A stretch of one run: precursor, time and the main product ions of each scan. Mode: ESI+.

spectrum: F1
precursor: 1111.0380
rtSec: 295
mzs: [145.0497, 163.0618, 421.3501, 423.3661, 439.3584, 440.3582, 523.1276, 557.1035, 565.2608, 565.7648]
intensities: [0.94, 0.59, 0.59, 0.95, 0.90, 0.38, 0.78, 0.40, 1.00, 0.44]

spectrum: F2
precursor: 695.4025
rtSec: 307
mzs: [259.1208, 351.2115, 365.1099, 367.1797, 368.1815, 369.1917, 385.1268, 385.1897, 408.2016, 695.4083]
intensities: [0.03, 0.09, 0.04, 1.00, 0.23, 0.03, 0.03, 0.17, 0.03, 0.03]

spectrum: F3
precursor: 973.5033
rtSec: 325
mzs: [141.0188, 163.0605, 435.3328, 437.3423, 438.3450, 453.3351, 454.3402, 455.3509, 456.3536, 471.3482]
intensities: [0.20, 0.28, 0.15, 0.53, 0.17, 0.61, 0.16, 1.00, 0.29, 0.25]

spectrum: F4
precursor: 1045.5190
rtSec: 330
mzs: [141.0180, 145.0493, 163.0611, 217.1954, 405.3516, 423.3628, 424.3659, 527.3765, 581.3868, 599.3940]
intensities: [0.07, 0.07, 0.13, 0.06, 0.21, 1.00, 0.32, 0.06, 0.06, 0.09]

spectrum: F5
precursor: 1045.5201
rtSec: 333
mzs: [141.0155, 145.0501, 163.0611, 203.1809, 215.1780, 405.3535, 423.3624, 424.3650, 527.3759, 599.4014]
intensities: [0.10, 0.15, 0.09, 0.09, 0.07, 0.22, 1.00, 0.34, 0.10, 0.08]

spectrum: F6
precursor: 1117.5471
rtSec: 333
mzs: [141.0177, 145.0489, 159.0285, 163.0606, 405.3513, 406.3547, 423.3629, 424.3661, 581.3854, 599.3933]
intensities: [0.18, 0.11, 0.07, 0.18, 0.18, 0.07, 1.00, 0.32, 0.11, 0.11]

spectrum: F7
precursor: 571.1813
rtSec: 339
mzs: [123.0432, 147.0435, 189.0923, 190.0964, 213.0916, 323.1280, 324.1302, 325.1369, 423.0829, 497.0842]
intensities: [0.14, 0.06, 1.00, 0.20, 0.06, 0.95, 0.18, 0.06, 0.05, 0.05]

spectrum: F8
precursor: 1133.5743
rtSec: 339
mzs: [129.0549, 141.0181, 163.0599, 175.0597, 405.3531, 423.3632, 424.3665, 441.3742, 581.3832, 599.3926]
intensities: [0.20, 0.13, 0.17, 0.12, 0.21, 1.00, 0.34, 0.21, 0.10, 0.13]

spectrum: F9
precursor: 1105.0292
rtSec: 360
mzs: [127.0386, 145.0493, 163.0606, 423.3620, 424.3667, 490.2336, 523.1254, 557.1055, 979.4599, 980.4561]
intensities: [0.40, 1.00, 0.33, 0.87, 0.38, 0.56, 0.26, 0.27, 0.30, 0.22]

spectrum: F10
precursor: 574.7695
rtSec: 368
mzs: [127.0392, 261.0298, 279.0393, 335.0283, 425.0988, 481.0877, 482.0890, 563.2623, 563.7636, 564.2618]
intensities: [0.28, 0.13, 0.32, 0.11, 0.26, 1.00, 0.17, 0.40, 0.27, 0.09]

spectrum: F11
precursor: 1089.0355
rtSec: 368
mzs: [127.0397, 141.0166, 145.0503, 163.0600, 217.1945, 405.3514, 423.3635, 424.3674, 507.1317, 567.4055]
intensities: [0.15, 0.09, 0.40, 0.12, 0.10, 0.25, 1.00, 0.36, 0.11, 0.10]

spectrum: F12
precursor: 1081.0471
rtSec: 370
mzs: [141.0192, 145.0504, 163.0605, 407.3678, 408.3708, 423.3627, 424.3670, 425.3764, 567.4070, 599.3958]
intensities: [0.12, 0.31, 0.26, 0.53, 0.14, 1.00, 0.22, 0.11, 0.16, 0.17]

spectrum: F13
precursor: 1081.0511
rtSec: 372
mzs: [141.0192, 145.0498, 163.0600, 217.1960, 405.3521, 407.3673, 423.3634, 424.3667, 441.3730, 599.3912]
intensities: [0.11, 0.23, 0.22, 0.11, 0.13, 0.25, 1.00, 0.25, 0.11, 0.11]

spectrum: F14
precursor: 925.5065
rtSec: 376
mzs: [127.0393, 141.0188, 145.0497, 163.0600, 217.1952, 405.3520, 406.3549, 423.3630, 424.3665, 599.3958]
intensities: [0.14, 0.17, 0.32, 0.10, 0.09, 0.25, 0.08, 1.00, 0.33, 0.08]

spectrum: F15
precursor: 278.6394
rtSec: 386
mzs: [86.0978, 104.1071, 124.9995, 154.9412, 180.9577, 181.0249, 184.0745, 198.9673, 216.9793, 240.1001]
intensities: [0.17, 0.25, 0.49, 0.18, 0.15, 0.14, 1.00, 0.17, 0.24, 0.32]

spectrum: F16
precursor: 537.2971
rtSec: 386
mzs: [86.0986, 104.1069, 146.9819, 240.1003, 335.2578, 336.2624, 357.2394, 471.1801, 481.2320, 482.2341]
intensities: [0.12, 0.17, 0.85, 0.14, 1.00, 0.15, 0.09, 0.10, 0.64, 0.21]

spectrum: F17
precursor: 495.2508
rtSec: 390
mzs: [125.0001, 184.0742, 185.0770, 195.0032, 335.2568, 453.1730, 455.2193, 456.2220, 471.1823, 472.1858]
intensities: [0.05, 1.00, 0.07, 0.06, 0.12, 0.06, 0.36, 0.05, 0.28, 0.07]

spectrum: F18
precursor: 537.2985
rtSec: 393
mzs: [104.1076, 146.9821, 184.0741, 335.1929, 335.2582, 471.1820, 481.2332, 482.2361, 500.3121, 537.2980]
intensities: [0.56, 0.21, 0.09, 0.09, 0.19, 0.13, 1.00, 0.22, 0.13, 0.09]

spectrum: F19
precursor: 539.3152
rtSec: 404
mzs: [146.9816, 164.9914, 184.0730, 240.0984, 337.2068, 337.2747, 338.2790, 359.2581, 483.2495, 484.2470]
intensities: [1.00, 0.06, 0.09, 0.10, 0.07, 0.83, 0.06, 0.07, 0.61, 0.06]

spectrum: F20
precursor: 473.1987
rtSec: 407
mzs: [81.0708, 95.0858, 123.1169, 155.0104, 173.0182, 263.2361, 306.2794, 337.2098, 337.2746, 473.1983]
intensities: [0.03, 0.04, 0.03, 0.05, 0.03, 0.05, 0.23, 0.05, 1.00, 0.15]

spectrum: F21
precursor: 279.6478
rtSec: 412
mzs: [104.1065, 112.9902, 125.0012, 131.0022, 133.0669, 136.9313, 154.9437, 184.0737, 198.9665, 216.9788]
intensities: [0.45, 0.24, 0.25, 0.22, 0.30, 0.25, 0.26, 1.00, 0.20, 0.32]

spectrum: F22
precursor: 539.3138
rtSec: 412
mzs: [104.1084, 146.9819, 184.0740, 337.2709, 449.1978, 467.2154, 483.2473, 484.2530, 537.3047, 539.3102]
intensities: [0.09, 0.04, 0.03, 0.04, 0.02, 0.02, 0.23, 0.03, 1.00, 0.06]

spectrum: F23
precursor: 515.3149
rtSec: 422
mzs: [86.0976, 104.1077, 146.9827, 184.0731, 313.2751, 459.2493, 460.2523, 478.3312, 485.7781, 515.3130]
intensities: [0.05, 0.47, 0.15, 0.05, 0.26, 1.00, 0.16, 0.14, 0.06, 0.08]

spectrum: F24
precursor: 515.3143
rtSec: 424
mzs: [104.1080, 146.9826, 184.0745, 313.2742, 314.2788, 459.2487, 460.2561, 478.3279, 485.7784, 515.3125]
intensities: [0.43, 0.17, 0.10, 0.29, 0.04, 1.00, 0.19, 0.09, 0.04, 0.05]

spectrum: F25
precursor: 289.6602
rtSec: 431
mzs: [104.1087, 112.9926, 124.9971, 131.0006, 180.9568, 184.0734, 198.9698, 214.9373, 216.9801, 256.0009]
intensities: [0.26, 0.19, 0.21, 0.19, 0.20, 1.00, 0.18, 0.28, 0.21, 0.34]

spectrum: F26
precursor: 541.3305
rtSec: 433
mzs: [104.1073, 146.9811, 184.0734, 339.2897, 475.2149, 485.2654, 486.2683, 504.3430, 539.3214, 541.3278]
intensities: [0.50, 0.20, 0.10, 0.24, 0.09, 1.00, 0.18, 0.15, 0.78, 0.15]

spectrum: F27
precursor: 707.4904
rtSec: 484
mzs: [89.0588, 184.0748, 205.1135, 247.2077, 291.2325, 705.5060, 707.4935]
intensities: [0.01, 0.03, 0.01, 0.02, 0.02, 0.02, 1.00]

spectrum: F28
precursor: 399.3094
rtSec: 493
mzs: [175.0147, 231.0792, 232.0825, 249.0896, 324.3246, 335.1943, 399.3102]
intensities: [0.10, 0.13, 0.03, 0.03, 0.05, 0.03, 1.00]

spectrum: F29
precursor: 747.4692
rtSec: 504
mzs: [184.0768, 308.2953, 309.3025, 745.4695, 747.4655]
intensities: [0.12, 0.11, 0.04, 0.05, 1.00]

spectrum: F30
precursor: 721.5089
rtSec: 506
mzs: [184.0733, 308.2974, 309.2996, 507.4083, 718.4548, 721.5090]
intensities: [0.10, 0.23, 0.05, 0.05, 0.04, 1.00]

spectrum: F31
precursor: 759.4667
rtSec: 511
mzs: [184.0740, 185.0702, 367.1790, 659.6015, 759.4688]
intensities: [1.00, 0.05, 0.10, 0.05, 0.71]

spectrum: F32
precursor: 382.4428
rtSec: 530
mzs: [200.2366, 320.3303, 382.4427]
intensities: [0.06, 0.15, 1.00]

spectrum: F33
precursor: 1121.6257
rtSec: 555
mzs: [163.0626, 335.2618, 430.1858, 430.6877, 569.2978, 613.4826, 614.4900, 843.3985, 844.3995, 1121.6265]
intensities: [0.01, 0.02, 0.03, 0.01, 0.01, 0.01, 0.01, 0.02, 0.01, 1.00]

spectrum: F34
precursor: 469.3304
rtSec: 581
mzs: [95.0881, 187.0380, 188.0409, 205.0453, 451.3282, 466.5294, 469.3316]
intensities: [0.04, 1.00, 0.14, 0.10, 0.07, 0.06, 0.31]

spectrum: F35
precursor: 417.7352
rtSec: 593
mzs: [86.0981, 125.0005, 140.9850, 157.0151, 163.0145, 169.0159, 174.9904, 184.0745, 189.0071, 203.0202]
intensities: [0.31, 0.43, 0.22, 0.21, 0.48, 0.24, 0.41, 1.00, 0.62, 0.21]

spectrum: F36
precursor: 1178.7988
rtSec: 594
mzs: [146.9824, 184.0740, 617.4583, 741.4495, 742.4523, 778.5419, 779.5436, 800.5227, 801.5268, 802.5300]
intensities: [0.08, 1.00, 0.13, 0.18, 0.08, 0.47, 0.23, 0.67, 0.30, 0.08]

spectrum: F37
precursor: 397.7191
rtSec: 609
mzs: [95.0857, 157.0147, 169.0185, 174.9308, 183.0318, 189.0072, 215.9595, 217.9550, 219.0395, 228.9436]
intensities: [0.64, 0.71, 0.51, 0.53, 0.62, 0.50, 1.00, 0.61, 0.48, 0.52]

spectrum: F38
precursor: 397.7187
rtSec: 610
mzs: [109.1029, 130.0609, 140.9869, 148.0755, 191.0367, 213.9416, 215.9584, 228.9385, 308.9886, 395.3364]
intensities: [0.55, 0.59, 0.55, 1.00, 0.45, 0.47, 0.59, 0.50, 0.45, 0.45]

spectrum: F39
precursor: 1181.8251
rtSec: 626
mzs: [146.9832, 184.0742, 619.4730, 743.4658, 744.4693, 780.5571, 781.5618, 802.5388, 803.5427, 804.5459]
intensities: [0.09, 1.00, 0.11, 0.20, 0.09, 0.50, 0.25, 0.72, 0.31, 0.08]

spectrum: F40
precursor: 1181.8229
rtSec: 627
mzs: [146.9823, 184.0742, 619.4717, 743.4655, 744.4692, 780.5570, 781.5607, 802.5382, 803.5422, 804.5460]
intensities: [0.09, 1.00, 0.12, 0.19, 0.08, 0.46, 0.20, 0.66, 0.32, 0.09]

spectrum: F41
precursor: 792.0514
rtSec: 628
mzs: [146.9818, 184.0742, 185.0767, 597.4906, 619.4734, 620.4774, 743.4634, 744.4675, 780.5568, 781.5573]
intensities: [0.11, 1.00, 0.06, 0.05, 0.11, 0.04, 0.12, 0.05, 0.13, 0.05]

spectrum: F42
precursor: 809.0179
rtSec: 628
mzs: [184.0743, 500.3167, 501.3209, 502.3303, 503.3372, 518.2189, 520.2324, 597.4888, 598.4944, 805.5492]
intensities: [0.57, 1.00, 0.30, 0.94, 0.31, 0.14, 0.20, 0.41, 0.14, 0.20]

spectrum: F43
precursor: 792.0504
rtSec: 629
mzs: [146.9820, 184.0741, 185.0773, 597.4879, 619.4737, 620.4724, 743.4625, 744.4724, 780.5543, 781.5587]
intensities: [0.13, 1.00, 0.08, 0.05, 0.12, 0.04, 0.13, 0.05, 0.14, 0.06]

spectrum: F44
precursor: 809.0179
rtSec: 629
mzs: [184.0740, 500.3153, 501.3175, 502.3307, 503.3339, 520.2287, 597.4911, 598.4957, 746.4710, 805.5477]
intensities: [0.57, 1.00, 0.30, 1.00, 0.27, 0.14, 0.31, 0.15, 0.16, 0.20]

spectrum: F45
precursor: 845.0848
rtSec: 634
mzs: [99.0805, 184.0744, 185.0810, 250.0484, 500.3199, 616.5032, 843.5132, 843.5801, 845.0854]
intensities: [0.02, 0.20, 0.02, 0.03, 0.02, 0.02, 0.08, 0.09, 1.00]

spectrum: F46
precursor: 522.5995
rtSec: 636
mzs: [184.0772, 270.3103, 381.3282, 520.5849, 522.5983]
intensities: [0.04, 0.02, 0.03, 0.11, 1.00]

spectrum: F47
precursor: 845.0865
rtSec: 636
mzs: [184.0466, 184.0724, 250.0442, 500.3169, 659.4174, 843.5165, 845.0865]
intensities: [0.04, 0.21, 0.04, 0.04, 0.04, 0.22, 1.00]

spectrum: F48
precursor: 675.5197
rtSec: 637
mzs: [184.0768, 335.2216, 336.2226, 673.5037, 675.5214]
intensities: [0.06, 0.08, 0.04, 0.04, 1.00]

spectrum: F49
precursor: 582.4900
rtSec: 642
mzs: [261.2234, 282.2821, 304.2644, 305.2668, 306.2692, 322.2754, 323.2811, 324.2930, 579.3510, 580.3544]
intensities: [0.03, 0.05, 1.00, 0.18, 0.04, 0.12, 0.04, 0.04, 0.08, 0.05]

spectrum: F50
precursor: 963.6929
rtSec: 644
mzs: [184.0738, 335.2208, 336.2240, 651.4614, 652.4662, 685.4653, 686.4721, 961.6723, 963.6921]
intensities: [0.01, 0.03, 0.01, 0.04, 0.02, 0.02, 0.01, 0.01, 1.00]

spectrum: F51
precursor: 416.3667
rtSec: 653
mzs: [123.0808, 150.0681, 151.0758, 152.0811, 164.0841, 177.0916, 191.1077, 192.1111, 205.1232, 416.3666]
intensities: [0.03, 0.18, 1.00, 0.15, 0.03, 0.05, 0.18, 0.02, 0.03, 0.23]

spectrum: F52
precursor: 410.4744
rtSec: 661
mzs: [112.0789, 138.1306, 156.1381, 186.2211, 324.3280, 408.3132, 408.3440, 408.4229, 410.4738]
intensities: [0.02, 0.02, 0.15, 0.03, 0.02, 0.02, 0.02, 0.61, 1.00]

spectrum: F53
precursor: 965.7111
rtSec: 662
mzs: [335.2178, 336.2252, 653.4795, 654.4795, 685.4680, 686.4644, 963.6760, 965.7079]
intensities: [0.04, 0.01, 0.03, 0.02, 0.03, 0.01, 0.01, 1.00]

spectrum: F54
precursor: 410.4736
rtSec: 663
mzs: [156.1406, 158.1911, 408.4240, 410.4723]
intensities: [0.02, 0.03, 0.11, 1.00]

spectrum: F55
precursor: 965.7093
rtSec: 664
mzs: [335.2181, 653.4739, 685.4650, 962.6826, 965.7083]
intensities: [0.05, 0.04, 0.04, 0.03, 1.00]

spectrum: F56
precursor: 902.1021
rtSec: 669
mzs: [87.0459, 200.1236, 533.3312, 591.3739, 603.5397, 649.4057, 707.4600, 899.1176, 899.6212, 902.1008]
intensities: [0.02, 0.02, 0.02, 0.03, 0.02, 0.03, 0.03, 0.03, 0.03, 1.00]

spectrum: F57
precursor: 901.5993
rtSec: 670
mzs: [117.0914, 305.9844, 418.2564, 475.2891, 591.3732, 649.4079, 899.1440, 899.7497, 901.5983]
intensities: [0.03, 0.04, 0.03, 0.03, 0.03, 0.05, 0.03, 0.04, 1.00]

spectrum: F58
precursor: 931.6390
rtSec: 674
mzs: [157.1247, 244.1656, 389.2581, 447.2935, 563.3946, 931.6439]
intensities: [0.02, 0.02, 0.03, 0.02, 0.02, 1.00]

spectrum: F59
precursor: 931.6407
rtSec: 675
mzs: [157.1046, 215.1420, 621.4218, 931.6410]
intensities: [0.03, 0.02, 0.03, 1.00]

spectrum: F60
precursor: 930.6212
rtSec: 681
mzs: [341.1984, 533.3367, 591.3694, 649.4270, 930.6190]
intensities: [0.03, 0.03, 0.04, 0.03, 1.00]

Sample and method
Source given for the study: food metagenome
Instrument: maXis
Food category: food_source_plant
Setting: solid material, frozen
Extract: ethanol-water (19:1)
Method: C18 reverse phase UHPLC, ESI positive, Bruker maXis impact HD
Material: Beans_dry_cooked_NS_as_to_type_and_as_to_fat_added_in_cooking
Dataset: GFOP - Food - Beverage - Data set 1
Tags: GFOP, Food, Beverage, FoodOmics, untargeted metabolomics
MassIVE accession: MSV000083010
